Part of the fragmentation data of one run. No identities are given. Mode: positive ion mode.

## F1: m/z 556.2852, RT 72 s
180.1394 , 4 / 185.0785 , 4 / 228.1312 , 3 / 257.1405 , 45 / 266.1557 , 8 / 273.1315 , 9 / 285.0597 , 5 / 371.2237 , 9 / 380.1461 , 25 / 397.1506 , 9 / 397.1726 , 4 / 398.1545 , 14 / 414.1520 , 8 / 415.2711 , 15 / 496.1801 , 6 / 496.3004 , 5 / 522.2772 , 17 / 556.2874 , 100

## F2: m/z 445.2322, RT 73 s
59.0633 , 20 / 121.0637 , 2 / 133.0862 , 1 / 134.0862 , 1 / 199.0751 , 1 / 202.9632 , 1 / 299.1649 , 1 / 300.1683 , 1 / 315.1643 , 3 / 316.1767 , 3 / 363.1868 , 1 / 363.2313 , 2 / 382.8488 , 1 / 400.2557 , 5 / 400.2780 , 2 / 428.3156 , 7 / 440.9962 , 1 / 445.2356 , 100

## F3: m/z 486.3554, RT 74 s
59.0605 , 1 / 71.0611 , 1 / 88.1120 , 43 / 89.1162 , 1 / 133.0713 , 1 / 173.1278 , 1 / 313.2837 , 1 / 399.2560 , 5 / 427.2198 , 5 / 427.2501 , 2 / 433.2898 , 3 / 441.2007 , 1 / 441.2482 , 3 / 451.3500 , 1 / 469.2633 , 6 / 469.3569 , 2 / 484.8152 , 1 / 486.3547 , 100

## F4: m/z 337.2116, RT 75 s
59.0623 , 100 / 133.0672 , 5 / 144.0877 , 3 / 157.1026 , 3 / 216.9447 , 3 / 279.0977 , 3 / 279.1070 , 3 / 301.1578 , 3 / 319.2641 , 6 / 337.2141 , 80

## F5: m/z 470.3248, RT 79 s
88.1115 , 6 / 327.2261 , 3 / 411.2496 , 100 / 435.3356 , 5 / 470.3242 , 93

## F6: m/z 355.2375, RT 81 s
59.0632 , 81 / 119.0843 , 10 / 133.0606 , 15 / 149.0207 , 8 / 151.0704 , 7 / 151.1224 , 6 / 166.0811 , 6 / 175.0135 , 15 / 190.9039 , 8 / 221.1154 , 28 / 279.1617 , 14 / 291.2317 , 22 / 296.9604 , 8 / 299.1314 , 10 / 299.1559 , 10 / 323.2678 , 6 / 338.3412 , 15 / 355.2350 , 100

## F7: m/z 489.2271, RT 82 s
59.0624 , 18 / 105.0690 , 4 / 119.0851 , 2 / 120.0876 , 1 / 133.0647 , 4 / 134.0688 , 1 / 135.0766 , 1 / 234.1145 , 1 / 249.1092 , 6 / 250.1084 , 3 / 309.1718 , 2 / 310.1861 , 2 / 369.1708 , 2 / 415.2076 , 2 / 416.2175 , 6 / 431.1700 , 1 / 472.2748 , 13 / 489.2250 , 100

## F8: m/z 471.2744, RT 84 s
59.0624 , 9 / 119.0836 , 36 / 133.0631 , 2 / 135.0819 , 4 / 307.1528 , 2 / 370.3513 , 5 / 411.2514 , 28 / 412.2560 , 79 / 413.2582 , 3 / 429.9648 , 6 / 436.3434 , 4 / 454.3401 , 6 / 471.2792 , 100

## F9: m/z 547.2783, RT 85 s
59.0629 , 9 / 119.0838 , 3 / 121.0676 , 1 / 133.0857 , 2 / 165.0901 , 1 / 177.1132 , 1 / 247.2087 , 1 / 248.2114 , 1 / 292.2426 , 2 / 403.2394 , 2 / 404.2358 , 3 / 486.2010 , 1 / 487.1830 , 2 / 529.3432 , 1 / 530.2670 , 2 / 530.3746 , 17 / 545.5221 , 1 / 547.2797 , 100

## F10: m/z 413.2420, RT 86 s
59.0624 , 100 / 85.0296 , 34 / 86.0338 , 8 / 119.0863 , 19 / 133.0634 , 42 / 144.1047 , 9 / 147.1106 , 8 / 279.1150 , 11 / 301.1370 , 37 / 311.1817 , 8 / 338.2730 , 9 / 353.1364 , 27 / 353.2606 , 9 / 354.2782 , 13 / 355.2396 , 24 / 378.3112 , 31 / 395.3194 , 9 / 396.3865 , 9

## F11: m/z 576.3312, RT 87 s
88.1132 , 27 / 149.0233 , 9 / 150.0290 , 8 / 205.0885 , 7 / 206.0843 , 4 / 279.1611 , 8 / 280.1626 , 15 / 281.1575 , 4 / 281.1740 , 6 / 479.1957 , 5 / 479.3750 , 5 / 479.3972 , 10 / 496.4191 , 39 / 518.3176 , 4 / 518.3341 , 5 / 533.2040 , 5 / 559.2739 , 5 / 576.3338 , 100

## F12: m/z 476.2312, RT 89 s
95.0882 , 3 / 133.0831 , 5 / 164.0030 , 4 / 177.1081 , 3 / 211.1306 , 5 / 229.1423 , 3 / 297.1227 , 3 / 313.2628 , 4 / 313.2764 , 8 / 358.0123 , 3 / 364.1755 , 3 / 420.2432 , 5 / 431.1739 , 100 / 433.2368 , 14 / 441.3352 , 8 / 459.2739 , 6 / 459.2932 , 4 / 476.2257 , 33

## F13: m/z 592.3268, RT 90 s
89.0609 , 1 / 119.0837 , 10 / 133.0665 , 2 / 177.1232 , 2 / 178.1290 , 1 / 279.1285 , 6 / 323.1668 , 2 / 413.1956 , 5 / 417.1919 , 1 / 449.2424 , 1 / 532.3308 , 3 / 533.2557 , 2 / 533.2789 , 2 / 547.2675 , 26 / 575.2948 , 2 / 575.3993 , 11 / 590.4097 , 1 / 592.3239 , 100

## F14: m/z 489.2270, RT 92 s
59.0635 , 4 / 74.0980 , 2 / 105.0704 , 21 / 119.0494 , 5 / 119.0906 , 3 / 120.0902 , 2 / 135.0785 , 2 / 249.1100 , 6 / 293.1013 , 2 / 367.1540 , 2 / 369.1701 , 7 / 369.1896 , 3 / 383.1509 , 5 / 415.2077 , 2 / 416.2047 , 6 / 431.1791 , 2 / 472.2879 , 2 / 489.2279 , 100

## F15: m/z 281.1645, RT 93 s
121.0295 , 3 / 122.0342 , 3 / 123.0340 , 4 / 149.0232 , 51 / 150.0264 , 79 / 151.0275 , 100 / 205.0862 , 4 / 206.0878 , 8 / 207.0917 , 21 / 263.1956 , 2 / 281.1643 , 26

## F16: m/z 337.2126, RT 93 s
59.0630 , 100 / 187.1156 , 2 / 279.0920 , 6 / 319.2667 , 2 / 337.2108 , 58

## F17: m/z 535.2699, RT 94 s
59.0627 , 13 / 88.1182 , 1 / 435.1687 , 1 / 475.2760 , 1 / 476.2383 , 1 / 477.2134 , 1 / 490.2332 , 1 / 533.5601 , 1 / 533.5849 , 1 / 535.2698 , 100

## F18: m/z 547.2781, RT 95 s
59.0631 , 9 / 71.0606 , 2 / 113.0973 , 2 / 119.0874 , 9 / 184.0707 , 10 / 185.0835 , 2 / 277.1302 , 2 / 291.2360 , 3 / 292.2423 , 3 / 373.1998 , 2 / 404.2274 , 3 / 417.1643 , 1 / 435.1664 , 2 / 435.1860 , 4 / 529.3458 , 7 / 530.3742 , 13 / 545.5132 , 2 / 547.2769 , 100

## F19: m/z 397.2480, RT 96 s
59.0631 , 53 / 88.1132 , 7 / 107.0885 , 3 / 119.0282 , 7 / 119.0863 , 9 / 133.0648 , 12 / 133.0822 , 3 / 135.0806 , 10 / 207.1011 , 6 / 256.9648 , 3 / 271.1461 , 4 / 271.1647 , 2 / 337.2056 , 4 / 361.3209 , 5 / 362.2381 , 3 / 379.2671 , 4 / 379.3152 , 9 / 397.2487 , 100

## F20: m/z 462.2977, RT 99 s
155.0118 , 1 / 173.0210 , 1 / 223.0531 , 1 / 247.2409 , 1 / 290.2836 , 12 / 308.2939 , 14 / 341.0193 , 1 / 388.2627 , 3 / 389.1313 , 2 / 417.2242 , 1 / 444.2842 , 13 / 445.1893 , 8 / 462.2964 , 100

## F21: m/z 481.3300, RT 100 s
339.2867 , 17 / 340.2918 , 100 / 463.3029 , 2

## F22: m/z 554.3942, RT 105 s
184.0728 , 8 / 413.2883 , 2 / 413.3106 , 8 / 457.2037 , 15 / 478.3250 , 5 / 496.3416 , 100 / 513.2356 , 3 / 518.2551 , 10 / 518.2823 , 3 / 536.3305 , 3 / 554.3913 , 15

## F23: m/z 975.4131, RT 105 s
457.1461 , 4 / 496.3414 , 14 / 499.1975 , 89 / 975.4023 , 100

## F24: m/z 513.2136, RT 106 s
250.9864 , 11 / 327.2056 , 2 / 328.2008 , 2 / 457.1519 , 100 / 496.3896 , 3 / 513.2133 , 54

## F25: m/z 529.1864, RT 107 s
59.0628 , 1 / 469.2877 , 2 / 473.1258 , 62 / 529.1854 , 100

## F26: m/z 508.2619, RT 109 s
229.0022 , 7 / 308.2931 , 2 / 367.2840 , 100 / 435.1691 , 14 / 491.2313 , 11

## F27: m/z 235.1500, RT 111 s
57.0756 , 6 / 98.9730 , 3 / 133.0653 , 3 / 179.1064 , 19 / 190.0781 , 4 / 205.0997 , 31 / 218.1182 , 4 / 219.1204 , 12 / 220.1242 , 100

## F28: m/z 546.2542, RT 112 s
104.1093 , 2 / 132.1161 , 1 / 161.9659 , 1 / 179.9813 , 3 / 192.9537 , 1 / 321.2037 , 4 / 457.2015 , 7 / 457.2291 , 1 / 486.1478 , 3 / 486.2701 , 10 / 487.2714 , 34 / 503.1889 , 2 / 503.2148 , 8 / 511.3176 , 2 / 518.2551 , 12 / 529.3624 , 2 / 544.6147 , 2 / 546.2570 , 100

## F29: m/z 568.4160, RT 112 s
184.0731 , 31 / 481.3086 , 4 / 492.3350 , 4 / 507.2041 , 3 / 510.3565 , 100 / 522.2223 , 6 / 568.4091 , 27

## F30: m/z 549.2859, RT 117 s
59.0632 , 19 / 119.0858 , 2 / 120.0895 , 1 / 229.0019 , 1 / 412.1843 , 1 / 435.1676 , 4 / 489.2404 , 1 / 490.2452 , 3 / 491.2317 , 1 / 493.2191 , 2 / 531.2718 , 1 / 532.2728 , 12 / 549.2858 , 100

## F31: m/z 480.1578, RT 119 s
149.0448 , 3 / 207.0316 , 10 / 223.0632 , 26 / 265.2519 , 3 / 266.9982 , 3 / 281.0507 , 31 / 297.0813 , 20 / 308.2951 , 7 / 339.2896 , 100 / 355.0724 , 10 / 371.1005 , 12 / 419.2560 , 7 / 445.1188 , 6 / 462.2958 , 36 / 463.1302 , 17 / 480.1566 , 6

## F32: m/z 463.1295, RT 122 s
147.0647 , 3 / 149.0444 , 4 / 149.0514 , 3 / 207.0335 , 31 / 209.0089 , 4 / 223.0644 , 56 / 265.0136 , 5 / 265.0361 , 3 / 266.9996 , 13 / 281.0520 , 100 / 297.0816 , 35 / 341.0211 , 10 / 355.0699 , 25 / 371.1044 , 37 / 445.1192 , 6 / 445.3398 , 5 / 446.1097 , 3 / 446.1328 , 5

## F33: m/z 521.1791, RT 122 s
59.0631 , 4 / 104.1100 , 4 / 213.0466 , 5 / 259.0110 , 7 / 283.1060 , 3 / 313.1185 , 10 / 314.1198 , 9 / 369.1800 , 4 / 370.1871 , 4 / 447.1973 , 8 / 448.1955 , 31 / 465.1808 , 48 / 473.2794 , 7 / 492.3375 , 4 / 504.2616 , 100 / 510.3508 , 13 / 510.3697 , 8 / 521.1852 , 9

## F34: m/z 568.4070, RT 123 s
184.0733 , 10 / 492.3466 , 6 / 510.3553 , 100 / 568.4088 , 19

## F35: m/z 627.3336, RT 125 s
97.0767 , 31 / 139.1213 , 6 / 184.0704 , 2 / 191.0935 , 1 / 301.1428 , 4 / 510.3534 , 4 / 531.2568 , 2 / 532.2862 , 2 / 543.3353 , 1 / 567.2748 , 5 / 627.3394 , 100

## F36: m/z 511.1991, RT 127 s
86.0981 , 4 / 104.1073 , 21 / 105.1100 , 6 / 124.9997 , 5 / 184.0732 , 100 / 185.0762 , 25 / 258.1111 , 2 / 327.2886 , 2 / 328.2920 , 7 / 434.2763 , 2 / 455.1330 , 26 / 492.3469 , 6 / 493.3484 , 52 / 511.1995 , 83

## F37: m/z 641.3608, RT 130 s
111.0927 , 100 / 119.0886 , 6 / 153.1404 , 15 / 317.3107 , 3 / 363.2639 , 3 / 397.1783 , 4 / 531.2593 , 7 / 581.1846 , 4 / 639.3316 , 6

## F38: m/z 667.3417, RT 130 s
59.0617 , 4 / 137.0698 , 91 / 137.1059 , 9 / 413.2542 , 2 / 482.3821 , 7 / 493.2834 , 4 / 504.1622 , 3 / 606.2464 , 2 / 607.1378 , 16 / 607.2250 , 2 / 607.2488 , 23 / 607.4598 , 2 / 650.3622 , 24 / 667.3489 , 100

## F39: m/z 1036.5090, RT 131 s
119.0852 , 3 / 397.1989 , 6 / 411.1780 , 3 / 506.3593 , 5 / 531.2729 , 100 / 548.2999 , 51 / 1036.5099 , 57

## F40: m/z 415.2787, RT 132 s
119.0854 , 30 / 135.0804 , 3 / 295.1932 , 97 / 313.2153 , 3 / 355.2173 , 19 / 355.2556 , 5 / 415.2796 , 100

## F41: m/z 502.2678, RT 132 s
88.1129 , 1 / 161.9628 , 1 / 164.0094 , 1 / 332.1020 , 1 / 339.2864 , 1 / 359.2165 , 1 / 379.2403 , 1 / 429.1567 , 1 / 441.2080 , 21 / 442.2755 , 1 / 443.2441 , 2 / 459.2129 , 2 / 459.2344 , 2 / 459.2513 , 3 / 467.3765 , 1 / 485.2117 , 1 / 485.3437 , 2 / 502.2668 , 100

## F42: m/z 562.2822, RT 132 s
74.0997 , 2 / 119.0877 , 2 / 161.9592 , 4 / 162.9542 , 3 / 441.2060 , 75 / 459.2193 , 5 / 501.1535 , 4 / 502.2587 , 100 / 503.2449 , 9 / 531.2794 , 5 / 562.2890 , 20

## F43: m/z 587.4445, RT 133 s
59.0638 , 19 / 99.0923 , 7 / 104.1087 , 4 / 133.0837 , 6 / 301.1349 , 6 / 301.2003 , 5 / 363.2780 , 8 / 475.0701 , 12 / 488.2586 , 9 / 524.2256 , 3 / 524.2482 , 21 / 525.2408 , 3 / 526.1762 , 54 / 526.1949 , 16 / 527.2623 , 44 / 552.4267 , 6 / 587.4448 , 100

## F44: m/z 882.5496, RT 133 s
119.0794 , 16 / 151.1019 , 11 / 195.1188 , 21 / 195.1334 , 12 / 351.3234 , 13 / 377.3203 , 54 / 394.3509 , 100 / 531.2902 , 13 / 532.2795 , 74 / 532.3000 , 21 / 533.2661 , 34 / 533.2834 , 33 / 549.2984 , 19 / 550.2995 , 28 / 554.2756 , 20 / 578.5224 , 12 / 822.4255 , 14 / 882.5568 , 85

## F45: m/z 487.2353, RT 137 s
59.0617 , 2 / 151.0514 , 2 / 176.9913 , 8 / 217.0938 , 2 / 219.0549 , 5 / 235.1071 , 11 / 281.0706 , 11 / 425.2563 , 2 / 426.2522 , 7 / 427.2778 , 2 / 430.0938 , 5 / 443.2555 , 16 / 444.2552 , 100 / 446.1176 , 5 / 487.2347 , 79

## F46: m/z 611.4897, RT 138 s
295.1959 , 89 / 313.2122 , 3 / 333.1541 , 2 / 355.2143 , 10 / 355.2394 , 3 / 356.0698 , 3 / 551.3259 , 6 / 551.4329 , 100 / 553.2381 , 5 / 569.4456 , 6

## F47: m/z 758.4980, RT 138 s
59.0519 , 4 / 173.1570 , 9 / 184.0686 , 8 / 231.1973 , 6 / 441.2066 , 64 / 502.2592 , 100 / 604.5385 , 6 / 698.3092 , 4 / 698.3969 , 6 / 740.5934 , 5 / 741.4310 , 6

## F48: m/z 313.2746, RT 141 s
59.0634 , 6 / 65.0405 , 4 / 91.0553 , 64 / 121.0287 , 4 / 149.0232 , 100 / 165.1134 , 2 / 205.0861 , 39 / 239.0723 , 4 / 263.2422 , 3 / 281.2527 , 5 / 295.1924 , 33 / 295.2161 , 2 / 295.2302 , 5 / 295.2850 , 6 / 296.1564 , 3 / 313.2740 , 12

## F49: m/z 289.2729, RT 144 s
59.0581 , 12 / 89.0600 , 94 / 93.0739 , 45 / 98.9748 , 47 / 113.0906 , 50 / 226.1733 , 94 / 254.2111 , 50 / 254.2282 , 100

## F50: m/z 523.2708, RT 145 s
59.0626 , 12 / 104.1063 , 1 / 132.1403 , 1 / 184.0732 , 2 / 235.1524 , 2 / 327.1978 , 1 / 331.1422 , 3 / 403.2097 , 5 / 463.1335 , 1 / 463.2159 , 1 / 463.2270 , 1 / 488.1283 , 1 / 505.3424 , 1 / 506.2501 , 1 / 521.6101 , 2 / 523.2708 , 100

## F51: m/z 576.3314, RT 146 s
119.0855 , 22 / 133.0638 , 6 / 235.1508 , 2 / 243.1031 , 2 / 263.1294 , 8 / 280.1559 , 2 / 307.1166 , 3 / 397.2022 , 11 / 411.1788 , 4 / 529.5800 , 1 / 531.2710 , 72 / 576.3273 , 100

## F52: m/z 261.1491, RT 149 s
98.9762 , 100 / 99.9784 , 30 / 140.0032 , 22 / 141.0042 , 24 / 141.0422 , 9 / 142.0354 , 4 / 158.9973 , 9 / 159.0264 , 7 / 159.0392 , 38 / 160.0000 , 31 / 160.0277 , 38 / 189.1713 , 5 / 201.0591 , 21 / 220.0589 , 33

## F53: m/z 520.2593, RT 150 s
147.0203 , 5 / 321.0301 , 20 / 377.0895 , 66 / 433.1552 , 26 / 447.1661 , 4 / 459.2174 , 5 / 503.2266 , 100 / 503.3307 , 4 / 520.2603 , 32

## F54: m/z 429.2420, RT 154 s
85.0295 , 37 / 86.0340 , 8 / 309.2090 , 47 / 369.2364 , 10 / 369.3002 , 5 / 370.3047 , 36 / 383.3302 , 6 / 429.2408 , 100

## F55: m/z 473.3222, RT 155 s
59.0633 , 5 / 85.0274 , 1 / 104.9898 , 1 / 293.2289 , 1 / 295.2051 , 1 / 301.1339 , 1 / 315.2191 , 2 / 388.3279 , 1 / 413.2682 , 3 / 413.2839 , 2 / 473.3234 , 100

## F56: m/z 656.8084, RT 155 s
525.1776 , 3 / 526.1812 , 4 / 527.1831 , 8 / 581.2408 , 17 / 582.2440 , 10 / 583.2456 , 37 / 584.2524 , 3 / 637.3028 , 53 / 638.3038 , 5 / 639.3099 , 100 / 640.3095 , 16 / 648.2953 , 2 / 654.3306 , 9 / 656.8040 , 22

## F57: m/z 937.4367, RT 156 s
301.1407 , 36 / 583.3861 , 2 / 659.2864 , 89 / 937.4369 , 100

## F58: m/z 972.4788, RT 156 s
581.2414 , 13 / 637.3039 , 100 / 638.3068 , 8 / 654.3310 , 39 / 655.3354 , 3 / 972.4791 , 36

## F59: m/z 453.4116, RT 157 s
89.0606 , 17 / 90.0640 , 4 / 133.0851 , 26 / 134.0894 , 11 / 151.0980 , 2 / 177.1119 , 5 / 178.1146 , 5 / 195.1238 , 4 / 239.1489 , 100 / 240.1518 , 72 / 342.0269 , 2 / 435.3721 , 6 / 436.3722 , 84

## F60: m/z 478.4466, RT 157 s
88.1136 , 100 / 306.3164 , 3 / 324.3304 , 2 / 460.3231 , 4 / 478.4425 , 27

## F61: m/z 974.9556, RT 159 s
581.2391 , 13 / 637.3049 , 100 / 638.3043 , 17 / 639.3183 , 6 / 640.3116 , 3 / 654.3337 , 24 / 655.3368 , 4 / 656.3369 , 2 / 659.2868 , 70 / 660.2880 , 6 / 966.4500 , 5 / 974.9595 , 97

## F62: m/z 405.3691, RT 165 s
59.0626 , 30 / 59.0827 , 1 / 105.0704 , 1 / 122.0693 , 1 / 224.0745 , 1 / 240.2002 , 1 / 301.1440 , 1 / 320.2762 , 1 / 323.2205 , 1 / 370.1822 , 1 / 370.2332 , 2 / 370.2668 , 1 / 370.3545 , 1 / 387.3215 , 1 / 388.1852 , 4 / 388.2554 , 2 / 388.3154 , 1 / 405.3666 , 100

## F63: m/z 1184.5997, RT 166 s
397.1985 , 5 / 531.2735 , 100 / 548.3027 , 10 / 637.3035 , 24 / 654.3323 , 12 / 1184.5955 , 88

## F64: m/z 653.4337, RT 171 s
163.1137 , 5 / 219.1732 , 100 / 309.2789 , 4 / 310.2790 , 9 / 468.2050 , 7 / 496.3745 , 4 / 510.2969 , 12 / 524.2727 , 12 / 524.2924 , 3 / 580.2257 , 6 / 580.3279 , 13 / 580.3542 , 10 / 636.2704 , 6 / 636.3141 , 4 / 636.3970 , 16 / 636.4856 , 4 / 637.3045 , 15 / 637.3527 , 3

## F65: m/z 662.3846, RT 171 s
88.1129 , 9 / 132.1352 , 1 / 184.0715 , 1 / 344.3145 , 1 / 384.3240 , 1 / 433.1566 , 1 / 504.2844 , 1 / 547.4693 , 3 / 552.2538 , 1 / 561.2421 , 1 / 601.1862 , 2 / 601.2104 , 2 / 602.1875 , 1 / 602.2538 , 4 / 660.2651 , 1 / 662.3940 , 100

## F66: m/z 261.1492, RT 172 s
98.9750 , 100 / 99.9829 , 11 / 119.0908 , 9 / 135.0815 , 3 / 139.9999 , 42 / 141.0054 , 7 / 157.0148 , 4 / 158.9938 , 36 / 159.0259 , 11 / 159.0366 , 7 / 159.1060 , 27 / 159.9992 , 7 / 160.0364 , 22 / 180.9750 , 4 / 201.0231 , 16 / 201.0607 , 12 / 219.1200 , 25 / 220.1052 , 13

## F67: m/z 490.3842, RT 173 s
59.0548 , 6 / 83.0890 , 5 / 100.1118 , 32 / 115.1139 , 5 / 173.1529 , 4 / 176.9892 , 4 / 233.1764 , 5 / 251.2057 , 5 / 347.2625 , 4 / 429.2695 , 10 / 446.2819 , 8 / 447.2745 , 61 / 455.3246 , 5 / 455.3387 , 4 / 481.8643 , 35 / 481.8857 , 5 / 481.9055 , 8 / 490.3863 , 100

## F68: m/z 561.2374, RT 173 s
420.3630 , 1 / 502.2843 , 1 / 561.2357 , 100

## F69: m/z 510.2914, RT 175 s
104.1084 , 5 / 124.9990 , 1 / 133.0883 , 1 / 166.0651 , 1 / 167.9793 , 5 / 177.1116 , 1 / 184.0739 , 7 / 283.1731 , 3 / 449.2411 , 31 / 467.2427 , 2 / 492.3503 , 5 / 493.3910 , 1 / 493.4080 , 3 / 510.2925 , 100

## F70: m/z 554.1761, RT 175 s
73.0488 , 2 / 207.0315 , 10 / 223.0632 , 28 / 266.9995 , 18 / 281.0518 , 22 / 297.0819 , 7 / 341.0186 , 4 / 355.0706 , 71 / 371.1016 , 100 / 445.1206 , 3 / 519.1390 , 6 / 537.1458 , 13 / 554.1764 , 26

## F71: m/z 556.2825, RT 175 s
159.0799 , 13 / 207.0320 , 8 / 223.0636 , 18 / 225.0608 , 14 / 266.9997 , 12 / 268.9966 , 14 / 281.0514 , 11 / 283.0487 , 17 / 355.0698 , 25 / 356.0726 , 18 / 357.0692 , 66 / 371.1016 , 38 / 372.1015 , 26 / 373.1011 , 100 / 483.1969 , 9 / 539.1489 , 16 / 539.2568 , 89 / 556.2799 , 11

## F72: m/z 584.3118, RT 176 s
129.0748 , 2 / 131.0859 , 2 / 159.0806 , 12 / 175.0197 , 2 / 219.1756 , 3 / 231.0768 , 7 / 371.0951 , 4 / 371.2306 , 3 / 372.1033 , 5 / 373.0989 , 6 / 483.1999 , 13 / 526.2416 , 2 / 526.2639 , 2 / 539.2585 , 67 / 539.3063 , 3 / 567.4421 , 4 / 584.3134 , 100

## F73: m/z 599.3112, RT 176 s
59.0624 , 6 / 69.0428 , 1 / 89.0622 , 2 / 263.1298 , 1 / 413.2691 , 1 / 413.2921 , 1 / 478.3474 , 1 / 479.3528 , 7 / 483.1984 , 2 / 504.2769 , 2 / 531.2651 , 3 / 539.2421 , 4 / 539.2736 , 3 / 540.2565 , 4 / 581.4670 , 2 / 582.4550 , 7 / 582.4722 , 4 / 599.3136 , 100

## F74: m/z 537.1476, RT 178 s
207.0319 , 7 / 211.0131 , 4 / 223.0647 , 21 / 267.0013 , 16 / 281.0472 , 19 / 297.0782 , 5 / 326.9680 , 4 / 341.0138 , 3 / 355.0711 , 60 / 371.1028 , 100 / 372.9304 , 3 / 403.2030 , 4 / 415.0359 , 3 / 445.1180 , 3 / 481.1629 , 8 / 504.1363 , 6 / 519.1354 , 8 / 537.1432 , 13

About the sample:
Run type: pooled QC
Project: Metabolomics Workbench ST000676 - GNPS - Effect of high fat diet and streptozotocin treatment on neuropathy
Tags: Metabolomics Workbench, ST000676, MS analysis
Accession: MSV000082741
